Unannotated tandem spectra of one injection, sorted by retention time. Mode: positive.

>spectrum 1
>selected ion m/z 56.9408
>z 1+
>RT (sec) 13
55.9342   100%
56.9334   9%

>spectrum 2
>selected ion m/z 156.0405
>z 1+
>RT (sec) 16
55.9322   100%
51.9381   67%
56.9646   58%
116.0542   46%
74.0144   17%
72.9415   2%

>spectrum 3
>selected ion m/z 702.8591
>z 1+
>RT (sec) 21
90.9751   100%
80.9493   51%
82.9428   20%
158.9594   17%
239.8932   12%
368.8581   8%

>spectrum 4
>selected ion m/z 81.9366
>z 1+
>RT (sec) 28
55.9337   100%
68.9516   19%
52.0166   15%
56.3764   4%

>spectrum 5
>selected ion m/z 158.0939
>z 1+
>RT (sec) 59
65.0376   100%
89.0369   63%
115.0538   57%
51.0215   52%
77.0377   45%
63.0219   42%
75.0195   21%
64.0282   19%
128.0572   17%
76.0279   17%
116.0536   11%
113.0349   11%
101.0378   11%
78.0412   8%

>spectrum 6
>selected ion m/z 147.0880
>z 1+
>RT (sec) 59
51.0228   100%
78.0412   38%
52.0270   26%
55.9340   26%
63.0240   15%
94.0616   13%
132.0675   11%
117.0591   10%
77.0798   5%
77.0381   5%
116.0507   5%
90.0478   3%

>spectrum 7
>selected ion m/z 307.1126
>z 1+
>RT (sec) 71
79.0452   100%
193.0753   35%
154.0669   32%
174.0878   17%
141.0642   13%
68.9896   4%

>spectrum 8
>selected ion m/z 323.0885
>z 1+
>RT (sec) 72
77.0286   100%
84.0721   51%
93.0226   44%
82.9700   42%
102.0365   37%
79.0441   34%
55.9263   27%
72.0414   25%
109.0697   22%
132.0636   20%
180.0593   20%
107.0408   19%
141.0495   16%
129.0417   15%

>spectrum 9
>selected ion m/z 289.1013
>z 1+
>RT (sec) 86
65.0321   100%
71.0517   57%
106.0585   48%
165.0555   46%
55.0470   45%
92.0117   38%
71.0408   37%
126.0304   33%
79.0485   32%
56.0417   31%
84.9497   29%
157.0526   28%
214.1158   25%
192.0494   25%

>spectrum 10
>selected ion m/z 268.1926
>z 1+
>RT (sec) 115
167.0517   100%
118.0507   76%
168.0611   53%
91.0428   51%
77.0291   48%
80.0408   41%
65.0307   26%
166.0485   23%
66.0381   22%
127.0374   20%
128.0460   18%
51.0181   15%
117.0428   15%
107.0497   14%

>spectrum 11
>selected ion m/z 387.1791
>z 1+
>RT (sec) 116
105.0582   100%
79.0455   49%
77.0293   42%
103.0425   17%
106.0604   12%
51.0169   6%
91.0439   5%
104.0470   4%

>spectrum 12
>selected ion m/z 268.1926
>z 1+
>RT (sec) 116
167.0557   100%
168.0615   45%
118.0525   43%
77.0302   39%
65.0310   31%
91.0426   23%
117.0433   21%
166.0447   19%
169.0666   18%
154.0477   17%
51.0170   14%
115.0412   13%
106.0495   13%
180.0592   13%

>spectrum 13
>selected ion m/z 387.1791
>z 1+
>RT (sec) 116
105.0582   100%
79.0456   44%
77.0304   35%
103.0431   17%
91.0453   5%
80.0493   4%
106.0603   4%
51.0179   4%
55.0477   3%
81.0260   2%

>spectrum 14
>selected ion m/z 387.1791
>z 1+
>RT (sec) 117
105.0594   100%
77.0305   34%
79.0462   29%
103.0432   20%
106.0619   8%
91.0450   8%
78.0334   7%
80.0486   6%
148.0388   3%
104.0561   2%

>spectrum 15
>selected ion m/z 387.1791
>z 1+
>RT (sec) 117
105.0566   100%
77.0257   46%
79.0411   38%
103.0395   23%
106.0598   12%
91.0403   7%
80.0455   5%
51.0112   4%
65.0259   2%
53.0271   2%

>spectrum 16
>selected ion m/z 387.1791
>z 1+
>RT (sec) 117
105.0583   100%
77.0303   66%
79.0449   41%
103.0417   28%
51.0168   10%
78.0322   8%
106.0621   7%
91.0459   6%
65.0309   4%
146.0751   3%
53.0336   2%

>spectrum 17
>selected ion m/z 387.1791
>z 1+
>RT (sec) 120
105.0578   100%
79.0446   47%
77.0301   45%
103.0423   20%
106.0596   9%
91.0428   6%
80.0482   4%
93.0585   3%
78.0348   3%
55.0470   3%
104.0450   3%
53.0314   3%

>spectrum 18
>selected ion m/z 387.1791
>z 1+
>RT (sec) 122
105.0576   100%
77.0296   63%
79.0454   45%
103.0415   20%
91.0426   10%
78.0325   6%
51.0173   5%
106.0605   5%
65.0299   4%
93.0587   4%
80.0498   4%
55.0468   3%
69.0242   2%
119.0344   2%

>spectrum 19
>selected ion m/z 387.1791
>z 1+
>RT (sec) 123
105.0587   100%
77.0298   40%
79.0457   34%
103.0421   16%
91.0436   6%
106.0612   6%
104.0445   3%
65.0316   2%
51.0161   2%

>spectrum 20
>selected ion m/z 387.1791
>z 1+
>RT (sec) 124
105.0591   100%
77.0300   46%
79.0452   32%
103.0433   26%
106.0622   9%
91.0453   6%
104.0477   4%
78.0357   3%
51.0160   3%
80.0474   2%
65.0305   2%

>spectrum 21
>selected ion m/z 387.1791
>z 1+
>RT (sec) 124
105.0574   100%
77.0294   48%
79.0456   34%
103.0414   20%
106.0619   7%
51.0161   4%
65.0301   4%
104.0454   4%
80.0471   3%
91.0436   3%

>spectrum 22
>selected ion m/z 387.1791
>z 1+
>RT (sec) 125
105.0886   100%
79.0681   42%
77.0514   42%
103.0722   21%
78.0565   8%
91.0723   6%
106.0903   6%
51.0304   4%
80.0708   4%
104.0793   3%
65.0491   2%

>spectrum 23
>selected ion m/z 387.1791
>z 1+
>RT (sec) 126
105.0584   100%
77.0300   55%
79.0458   47%
103.0424   25%
91.0437   11%
106.0610   10%
78.0321   7%
104.0491   5%
65.0294   4%
53.0332   3%
80.0479   3%
51.0187   2%
92.0470   2%

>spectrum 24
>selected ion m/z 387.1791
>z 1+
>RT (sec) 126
105.0867   100%
77.0513   44%
79.0667   39%
103.0706   24%
106.0907   7%
65.0488   4%
104.0730   3%
80.0703   2%
78.0553   2%

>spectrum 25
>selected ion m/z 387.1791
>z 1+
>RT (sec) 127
105.0587   100%
79.0445   59%
77.0297   54%
103.0423   33%
91.0435   12%
106.0604   9%
78.0328   5%
65.0299   4%
51.0158   3%
119.0373   3%
104.0441   3%
80.0498   3%
76.9501   2%

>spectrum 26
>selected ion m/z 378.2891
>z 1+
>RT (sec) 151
167.0708   100%
184.0979   45%
168.0793   43%
55.0534   32%
107.0598   27%
93.0563   18%
119.0601   14%
185.0989   12%
195.0911   11%
183.0903   10%
81.0547   6%
166.0660   6%
169.0848   5%
108.0656   5%

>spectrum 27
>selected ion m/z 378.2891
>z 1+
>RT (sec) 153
167.1046   100%
184.1343   71%
168.1107   50%
55.0635   32%
107.0806   19%
93.0743   18%
185.1369   15%
195.1293   15%
183.1258   14%
108.0872   12%
92.0660   10%
117.0642   9%
169.1163   9%
119.0789   7%

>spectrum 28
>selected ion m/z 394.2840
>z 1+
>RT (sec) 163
183.0736   100%
184.0795   90%
107.0491   87%
93.0481   60%
55.0477   56%
65.0303   31%
120.0674   29%
108.0554   25%
134.0355   24%
92.0376   23%
167.0537   21%
169.0677   21%
181.0541   20%
185.0843   18%

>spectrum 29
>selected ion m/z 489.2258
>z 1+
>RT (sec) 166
105.0693   100%
79.0534   15%
119.0471   12%
77.0379   11%
91.0531   7%
106.0728   6%
103.0525   5%
65.0360   3%

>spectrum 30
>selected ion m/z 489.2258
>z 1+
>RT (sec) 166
105.0689   100%
77.0385   13%
79.0534   10%
91.0529   10%
106.0722   8%
119.0467   4%
103.0527   3%
128.0594   3%
69.0331   3%
104.0546   3%

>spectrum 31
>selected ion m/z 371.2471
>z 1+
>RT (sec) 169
339.1835   100%
340.1862   23%
184.1107   12%
157.0882   11%
325.1696   7%
341.1896   5%
158.0938   5%
182.0930   5%
324.1582   3%
156.0775   2%
339.2744   2%
323.1443   2%

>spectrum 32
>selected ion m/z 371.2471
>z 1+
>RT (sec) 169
339.1849   100%
340.1878   29%
157.0881   13%
184.1102   12%
325.1633   10%
182.0946   9%
158.0932   6%
198.1245   3%
156.0824   3%
341.1856   3%
167.0706   3%
185.1120   2%
324.1571   2%
355.2112   2%

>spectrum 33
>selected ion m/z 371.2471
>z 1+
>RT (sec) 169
339.1837   100%
340.1864   24%
157.0862   14%
184.1111   11%
158.0928   10%
325.1647   10%
182.0953   5%
167.0682   4%
326.1685   3%
341.1870   3%

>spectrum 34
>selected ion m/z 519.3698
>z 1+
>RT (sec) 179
57.0696   100%
250.0604   49%
156.0194   20%
174.0308   8%
251.0628   8%
91.0521   5%
77.0365   4%
119.0804   4%
105.0704   3%
215.0186   3%
206.0881   3%
312.1548   3%
143.9414   2%
58.0704   2%

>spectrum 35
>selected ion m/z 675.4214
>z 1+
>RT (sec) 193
85.0261   100%
107.0819   73%
135.0783   43%
119.0828   36%
172.1134   33%
97.1007   24%
198.1299   22%
199.1378   22%
448.1047   21%
177.1559   19%
136.0827   18%
158.0898   18%
440.2994   17%
235.1151   16%

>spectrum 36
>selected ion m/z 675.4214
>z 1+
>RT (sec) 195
174.1238   100%
105.0667   74%
99.0426   35%
69.0318   30%
107.0827   27%
121.0651   25%
665.6538   25%
119.0443   23%
158.0939   20%
348.2434   20%
106.0618   18%
118.0633   18%
103.0526   17%
420.0620   16%

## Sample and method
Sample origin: Antarctic bacteria
Mass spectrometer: Agilent QTOF
Run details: treatment: sodium nitroprusside (SNP); medium: ES
Data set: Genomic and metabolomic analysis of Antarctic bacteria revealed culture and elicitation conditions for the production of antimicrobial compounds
